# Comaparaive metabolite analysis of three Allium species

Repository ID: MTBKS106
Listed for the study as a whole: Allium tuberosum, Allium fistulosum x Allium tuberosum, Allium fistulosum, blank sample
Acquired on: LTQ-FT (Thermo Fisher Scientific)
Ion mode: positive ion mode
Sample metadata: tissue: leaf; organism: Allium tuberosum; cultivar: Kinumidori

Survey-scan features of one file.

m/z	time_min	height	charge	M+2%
766.150	19.74	3.1e4	-	-
610.275	19.74	3.0e4	-	-
610.306	19.74	1.8e4	-	-
638.267	19.76	9.6e4	-	-
796.192	19.76	7.3e4	-	-
723.298	19.76	6.5e4	-	-
224.012	19.76	4.3e4	-	-
1495.664	19.76	2.1e4	-	-
482.032	19.76	2.0e4	-	-
142.098	19.79	4.9e4	-	-
810.434	19.79	3.2e4	-	-
810.452	19.79	1.5e4	-	-
710.303	19.84	7.8e4	-	-
810.883	19.84	2.1e4	-	-
378.028	19.87	1.5e4	-	-
810.902	19.90	5.2e4	-	-
811.920	19.92	4.0e4	-	-
621.109	19.95	6.9e4	-	-
397.207	19.95	3.8e4	-	-
810.382	19.95	2.7e4	-	-
465.242	19.95	1.8e4	-	-
482.260	19.98	9.8e4	-	-
639.287	19.98	5.4e4	-	-
321.620	19.98	4.4e4	-	-
417.249	19.98	3.6e4	-	-
382.029	19.98	2.0e4	-	-
509.202	20.01	5.4e4	-	-
266.233	20.01	3.8e4	-	-
430.265	20.01	2.2e4	-	-
949.240	20.01	1.7e4	-	-
337.041	20.04	3.3e4	-	-
387.092	20.04	3.0e4	-	-
294.264	20.04	2.3e4	-	-
381.176	20.11	8.4e4	-	-
326.217	20.11	3.3e4	-	-
605.318	20.11	2.2e4	-	-
398.202	20.11	2.0e4	-	-
482.185	20.14	3.6e4	-	-
610.275	20.14	2.7e4	-	-
628.196	20.14	1.6e4	-	-
